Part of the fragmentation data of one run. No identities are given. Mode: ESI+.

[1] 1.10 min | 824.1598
622.030 (100), 203.138 (43), 623.031 (18), 132.099 (12), 622.985 (5), 104.068 (4)

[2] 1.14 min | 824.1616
622.029 (100), 203.135 (50), 132.102 (21), 623.035 (20), 204.144 (7), 222.105 (4), 354.165 (4), 299.164 (3)

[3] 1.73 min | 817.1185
622.026 (100), 196.097 (59), 179.071 (51), 136.076 (33), 623.030 (30), 137.059 (21), 246.145 (6), 250.084 (5), 197.087 (5), 688.192 (5), 147.047 (5)

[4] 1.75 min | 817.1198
622.027 (100), 196.097 (26), 179.070 (15), 623.034 (12), 136.070 (10), 137.056 (9), 197.098 (6), 179.044 (6), 180.072 (5), 479.173 (5), 621.905 (5), 187.140 (3), 247.118 (3)

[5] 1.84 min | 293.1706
152.056 (100), 112.049 (38), 97.030 (28), 175.118 (22), 156.075 (15), 129.101 (15), 110.071 (12), 135.031 (11), 153.050 (10), 141.104 (9), 187.106 (8), 84.080 (8), 130.054 (7), 181.130 (7)

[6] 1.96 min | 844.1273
622.028 (100), 623.035 (24), 166.086 (14), 223.110 (12), 621.953 (6)

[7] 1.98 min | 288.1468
136.061 (100), 112.049 (73), 86.098 (24), 137.060 (12), 97.029 (12), 110.069 (11), 130.095 (11), 189.090 (10), 129.098 (10), 159.079 (9), 208.106 (9), 127.084 (9), 95.024 (8), 209.131 (8)

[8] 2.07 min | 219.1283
110.071 (100), 156.076 (60), 157.075 (12), 120.083 (11), 103.048 (7), 93.043 (7), 111.083 (7), 163.108 (6), 157.131 (6), 166.063 (5), 110.000 (5), 213.091 (5), 128.007 (5), 113.105 (4)

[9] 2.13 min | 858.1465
622.027 (100), 237.123 (60), 166.086 (31), 623.037 (20), 624.028 (12), 167.085 (7), 238.121 (6), 191.120 (5), 233.149 (5), 360.142 (4), 270.107 (4), 539.994 (4), 267.109 (4), 498.147 (4)

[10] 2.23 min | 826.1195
622.030 (100), 188.070 (47), 205.097 (18), 623.033 (14), 189.073 (5)

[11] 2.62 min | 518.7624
187.107 (100), 230.114 (54), 217.082 (45), 159.111 (44), 129.102 (44), 253.129 (43), 243.134 (42), 215.138 (42), 244.130 (41), 102.055 (41), 173.091 (40), 298.138 (32), 186.121 (32), 240.099 (32)

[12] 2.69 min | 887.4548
887.451 (100), 265.156 (56), 443.187 (30), 120.080 (22), 263.138 (16), 458.197 (14), 622.032 (14), 885.433 (10), 437.240 (10), 372.159 (9), 441.170 (9), 243.147 (9), 516.307 (9), 533.246 (8)

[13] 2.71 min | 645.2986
642.247 (100), 253.128 (93), 643.248 (45), 156.076 (24), 501.204 (23), 254.129 (21), 372.164 (20), 276.118 (17), 326.169 (16), 258.106 (15), 235.112 (13), 642.361 (13), 404.173 (12), 213.086 (12)

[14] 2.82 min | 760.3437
760.341 (100), 213.087 (44), 758.413 (37), 326.169 (34), 757.398 (34), 249.106 (27), 454.232 (25), 608.372 (24), 129.104 (23), 327.174 (16), 377.204 (15), 455.237 (14), 478.245 (13), 185.089 (11)

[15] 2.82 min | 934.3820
934.382 (100), 562.218 (23), 187.106 (17), 244.123 (14), 300.163 (13), 931.403 (11), 226.118 (11), 787.319 (10), 932.429 (9), 556.238 (9), 770.292 (8), 656.272 (7), 931.474 (7), 186.119 (7)

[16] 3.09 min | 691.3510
691.348 (100), 299.131 (23), 175.119 (22), 370.170 (18), 186.086 (18), 226.117 (13), 243.136 (12), 188.102 (11), 244.130 (11), 245.166 (11), 376.195 (10), 230.112 (10), 171.111 (10), 187.107 (10)

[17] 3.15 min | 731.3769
230.113 (100), 215.137 (87), 398.201 (55), 274.104 (33), 502.263 (29), 169.099 (20), 516.227 (20), 731.368 (19), 387.187 (16), 334.176 (16), 229.120 (16), 326.167 (16), 171.112 (15), 187.069 (14)

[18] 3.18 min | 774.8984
413.166 (100), 431.178 (88), 342.130 (39), 360.141 (36), 773.368 (30), 772.416 (28), 377.146 (27), 412.222 (26), 432.179 (25), 229.154 (22), 470.302 (20), 414.171 (19), 408.228 (18), 670.301 (16)

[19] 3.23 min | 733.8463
316.112 (100), 387.149 (100), 732.345 (44), 486.217 (34), 445.222 (30), 349.208 (27), 244.132 (23), 731.370 (22), 245.081 (21), 229.118 (21), 378.199 (20), 446.230 (17), 388.156 (16), 730.364 (15)

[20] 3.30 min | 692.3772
413.165 (100), 342.127 (82), 360.139 (37), 431.175 (35), 241.082 (25), 240.133 (25), 414.165 (20), 361.143 (12), 343.134 (12), 432.183 (12), 316.116 (11), 690.345 (11), 259.088 (9), 243.132 (9)

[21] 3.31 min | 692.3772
413.165 (100), 342.127 (86), 360.136 (40), 240.131 (32), 431.176 (32), 241.080 (21), 414.171 (18), 169.097 (16), 358.158 (15), 343.129 (15), 479.260 (13), 316.111 (13), 259.088 (11), 311.172 (10)

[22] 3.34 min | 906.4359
906.443 (100), 674.296 (36), 787.387 (34), 416.178 (22), 656.280 (19), 769.368 (18), 527.244 (16), 401.200 (16), 888.447 (15), 516.233 (14), 509.234 (13), 635.293 (13), 545.261 (12), 788.385 (12)

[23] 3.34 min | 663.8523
242.148 (100), 373.219 (66), 272.170 (52), 662.332 (34), 433.175 (26), 374.225 (25), 661.342 (25), 187.102 (24), 225.118 (24), 413.165 (20), 371.187 (17), 245.113 (17), 622.028 (16), 486.294 (15)

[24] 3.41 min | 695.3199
373.208 (100), 260.124 (80), 345.214 (72), 203.099 (67), 175.109 (52), 242.113 (41), 215.143 (40), 472.272 (31), 257.125 (30), 374.202 (28), 454.271 (22), 213.158 (21), 585.263 (20), 693.346 (19)

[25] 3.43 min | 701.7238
413.165 (100), 342.128 (68), 360.139 (31), 431.176 (30), 240.132 (19), 414.168 (17), 479.262 (14), 241.082 (13), 259.089 (13), 343.133 (12), 169.096 (11), 698.373 (9), 432.181 (9), 332.148 (7)

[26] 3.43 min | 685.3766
200.102 (100), 555.288 (91), 328.158 (76), 538.264 (71), 668.370 (65), 685.378 (59), 472.240 (59), 442.203 (43), 425.179 (37), 427.224 (37), 243.108 (35), 651.340 (35), 556.291 (33), 356.199 (30)

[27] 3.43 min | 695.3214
373.212 (100), 203.102 (82), 260.123 (70), 345.214 (49), 242.112 (44), 695.320 (40), 175.109 (32), 472.286 (30), 272.166 (26), 374.212 (25), 257.120 (22), 693.319 (20), 346.205 (17), 692.329 (17)

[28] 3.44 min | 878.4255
431.211 (100), 878.427 (100), 448.214 (46), 545.258 (22), 136.074 (20), 432.215 (19), 213.089 (18), 242.148 (15), 334.171 (13), 761.356 (13), 245.125 (12), 546.257 (10), 413.200 (10), 743.338 (9)

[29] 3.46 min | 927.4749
471.259 (100), 927.480 (62), 472.254 (18), 586.285 (15), 782.420 (15), 781.414 (14), 440.215 (14), 212.098 (13), 327.130 (11), 457.230 (10), 668.322 (9), 454.233 (9), 925.436 (9), 441.215 (8)

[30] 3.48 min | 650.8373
157.131 (100), 185.126 (93), 258.110 (47), 314.168 (46), 649.333 (46), 187.107 (37), 244.129 (36), 385.202 (34), 272.119 (33), 147.111 (31), 246.181 (28), 442.228 (28), 279.132 (27), 316.151 (26)

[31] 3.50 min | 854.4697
668.371 (100), 555.287 (59), 651.343 (48), 669.375 (32), 243.106 (23), 442.201 (22), 854.461 (22), 538.265 (19), 556.283 (18), 328.157 (17), 623.350 (16), 229.153 (16), 652.350 (15), 540.314 (15)

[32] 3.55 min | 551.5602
240.132 (100), 169.098 (98), 342.128 (69), 241.077 (67), 141.102 (49), 413.168 (41), 213.084 (38), 201.124 (38), 187.107 (36), 311.172 (28), 241.138 (28), 431.178 (25), 215.137 (25), 360.142 (24)

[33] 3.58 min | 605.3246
244.127 (100), 187.143 (61), 215.135 (38), 245.128 (32), 229.150 (31), 201.125 (26), 231.096 (22), 147.075 (21), 129.101 (20), 173.128 (18), 156.074 (18), 229.121 (17), 186.086 (16), 228.131 (15)

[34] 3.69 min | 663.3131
628.342 (100), 303.129 (23), 368.153 (20), 517.206 (19), 386.167 (19), 215.138 (18), 629.345 (18), 404.172 (17), 275.135 (14), 459.215 (14), 535.218 (13), 361.180 (12), 663.320 (12), 203.100 (11)

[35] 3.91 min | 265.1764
110.071 (100), 112.086 (20), 129.102 (14), 84.083 (14), 175.118 (14), 93.048 (10), 86.097 (9), 178.131 (9), 159.090 (9), 225.169 (8), 156.076 (8), 170.060 (8), 120.082 (8), 242.187 (8)

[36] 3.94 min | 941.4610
741.346 (100), 503.251 (54), 941.458 (36), 742.350 (30), 531.203 (28), 374.203 (27), 201.123 (25), 298.176 (22), 173.127 (16), 211.140 (16), 183.150 (16), 574.319 (15), 504.252 (15), 126.053 (15)

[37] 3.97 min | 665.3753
229.118 (100), 201.123 (64), 219.132 (54), 665.372 (35), 603.316 (29), 486.254 (27), 599.341 (20), 387.189 (16), 330.164 (15), 458.261 (15), 556.313 (13), 230.118 (11), 605.846 (10), 129.102 (10)

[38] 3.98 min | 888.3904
888.392 (100), 288.102 (17), 435.168 (16), 454.228 (11), 310.173 (9), 367.199 (9), 129.100 (7), 186.122 (7), 522.197 (6), 407.181 (5), 436.178 (4), 262.115 (4), 420.226 (4), 273.152 (3)

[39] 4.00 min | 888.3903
888.394 (100), 288.100 (16), 129.101 (16), 435.163 (12), 407.174 (10), 204.084 (10), 454.228 (9), 367.196 (8), 391.197 (7), 147.073 (7), 341.175 (7), 522.199 (7), 242.148 (6), 886.541 (6)

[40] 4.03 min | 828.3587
207.078 (100), 231.097 (89), 321.120 (85), 264.100 (53), 344.182 (47), 150.058 (35), 828.348 (31), 104.052 (26), 564.345 (23), 203.104 (21), 509.183 (21), 623.224 (20), 624.230 (18), 185.125 (17)

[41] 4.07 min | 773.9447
480.276 (100), 481.279 (30), 498.287 (23), 462.265 (23), 482.277 (9), 516.298 (9), 499.290 (7), 463.269 (6), 126.021 (4)

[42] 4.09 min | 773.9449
480.278 (100), 481.281 (30), 462.267 (24), 498.289 (23), 482.278 (9), 463.271 (7), 499.291 (7), 516.298 (7), 126.022 (6), 355.262 (3), 337.252 (3)

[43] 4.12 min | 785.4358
480.274 (100), 538.278 (74), 481.278 (50), 462.269 (29), 498.283 (22), 482.273 (20), 516.298 (20), 499.294 (15), 539.283 (15), 463.272 (10), 500.279 (8), 337.256 (8), 126.021 (7), 244.134 (7)

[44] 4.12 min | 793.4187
480.278 (100), 462.269 (28), 481.277 (21), 538.277 (14), 126.018 (12), 169.095 (11), 482.285 (11), 279.134 (9), 464.262 (9), 498.292 (7), 500.211 (7), 337.262 (7), 539.274 (7), 277.156 (5)

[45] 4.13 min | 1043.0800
480.276 (100), 1031.585 (41), 498.289 (37), 1032.584 (33), 516.295 (29), 538.272 (27), 481.280 (20), 517.292 (15), 1033.590 (14), 539.287 (14), 499.290 (11), 1034.590 (7), 501.302 (7), 1031.522 (6)

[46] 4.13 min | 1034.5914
480.275 (100), 481.279 (33), 498.286 (24), 462.265 (20), 482.277 (10), 499.290 (7), 516.296 (7), 463.268 (7), 1031.586 (6), 1032.589 (4), 126.022 (3)

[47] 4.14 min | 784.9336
480.274 (100), 538.279 (38), 462.270 (22), 481.278 (22), 516.301 (19), 498.287 (19), 499.285 (11), 539.283 (10), 482.273 (9), 126.023 (9), 483.269 (8), 540.288 (8), 355.265 (6), 533.319 (6)

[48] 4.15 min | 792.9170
480.275 (100), 462.265 (46), 481.272 (28), 498.281 (17), 463.270 (16), 482.273 (15), 516.290 (14), 355.258 (11), 538.275 (10), 462.217 (9), 338.241 (8), 472.265 (7), 126.017 (7), 337.273 (7)

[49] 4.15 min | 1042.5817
480.278 (100), 1031.586 (63), 538.277 (51), 498.289 (30), 1032.604 (29), 481.281 (26), 516.301 (23), 482.278 (12), 462.275 (9), 1033.568 (9), 518.308 (7), 534.323 (7), 1033.611 (6), 463.266 (6)

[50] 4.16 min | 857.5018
480.276 (100), 498.291 (37), 462.267 (29), 481.269 (26), 126.022 (21), 463.260 (12), 599.845 (12), 516.305 (11), 482.283 (10), 499.296 (10), 462.189 (7), 600.357 (6), 855.485 (6), 464.250 (6)

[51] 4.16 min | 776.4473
480.276 (100), 481.280 (34), 498.286 (27), 462.265 (25), 482.276 (10), 516.297 (10), 499.288 (8), 463.268 (8), 126.021 (5), 337.249 (4), 500.289 (3), 355.264 (3)

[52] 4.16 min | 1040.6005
480.278 (100), 1031.590 (73), 538.283 (43), 1032.594 (39), 516.298 (36), 481.284 (34), 498.293 (29), 1033.602 (26), 499.287 (21), 482.275 (20), 462.265 (14), 517.303 (14), 539.284 (13), 533.325 (13)

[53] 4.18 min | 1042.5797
480.273 (100), 1031.579 (26), 498.287 (25), 516.300 (19), 481.269 (18), 538.275 (16), 1032.596 (15), 499.278 (10), 540.283 (8), 1033.594 (8), 482.278 (6), 533.327 (6), 1033.558 (6), 518.299 (6)

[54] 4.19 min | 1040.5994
480.276 (100), 1031.595 (57), 481.277 (43), 1032.599 (36), 498.286 (33), 538.275 (23), 516.286 (19), 462.268 (18), 499.301 (13), 482.267 (12), 1033.595 (10), 517.315 (10), 484.280 (7), 462.233 (6)

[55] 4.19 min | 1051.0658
480.276 (100), 538.276 (34), 498.285 (31), 481.276 (25), 516.302 (22), 1031.594 (18), 1033.606 (18), 539.284 (14), 1032.588 (14), 517.302 (12), 532.284 (10), 654.334 (8), 795.910 (8), 462.267 (8)

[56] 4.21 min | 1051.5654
480.276 (100), 538.271 (39), 481.279 (38), 1031.591 (36), 498.282 (33), 462.266 (21), 516.290 (20), 463.266 (13), 539.297 (13), 533.296 (13), 1032.594 (12), 482.278 (12), 481.242 (11), 796.941 (10)

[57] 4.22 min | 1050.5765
480.275 (100), 1031.589 (40), 498.282 (39), 516.290 (31), 481.278 (24), 532.299 (23), 1032.585 (18), 538.277 (17), 480.211 (13), 514.287 (12), 533.292 (10), 463.280 (9), 539.275 (9), 462.263 (9)

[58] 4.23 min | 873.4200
572.221 (100), 388.096 (88), 501.183 (70), 480.276 (61), 643.254 (58), 126.022 (45), 502.183 (40), 573.224 (40), 473.184 (33), 462.264 (28), 355.257 (19), 474.178 (17), 481.274 (16), 463.271 (14)

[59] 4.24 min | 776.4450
480.275 (100), 481.280 (30), 462.266 (26), 498.286 (25), 482.278 (9), 516.298 (8), 499.289 (8), 463.270 (7), 126.021 (6), 500.287 (3)

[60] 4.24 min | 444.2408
177.055 (100), 178.055 (23), 237.134 (21), 145.029 (20), 159.094 (18), 129.101 (16), 265.155 (16), 204.135 (15), 86.096 (14), 220.101 (13), 187.106 (13), 266.157 (11), 183.147 (11), 240.130 (10)

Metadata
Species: Mus musculus
Mass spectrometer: maXis
Material: duodenum
Health: healthy
Treatment: gavage of Glycocholic acid
Method: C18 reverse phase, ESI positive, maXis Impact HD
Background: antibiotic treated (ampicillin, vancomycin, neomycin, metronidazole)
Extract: methanol-water (7:3)
Dataset: Antibiotic Mice All Tissue
Repository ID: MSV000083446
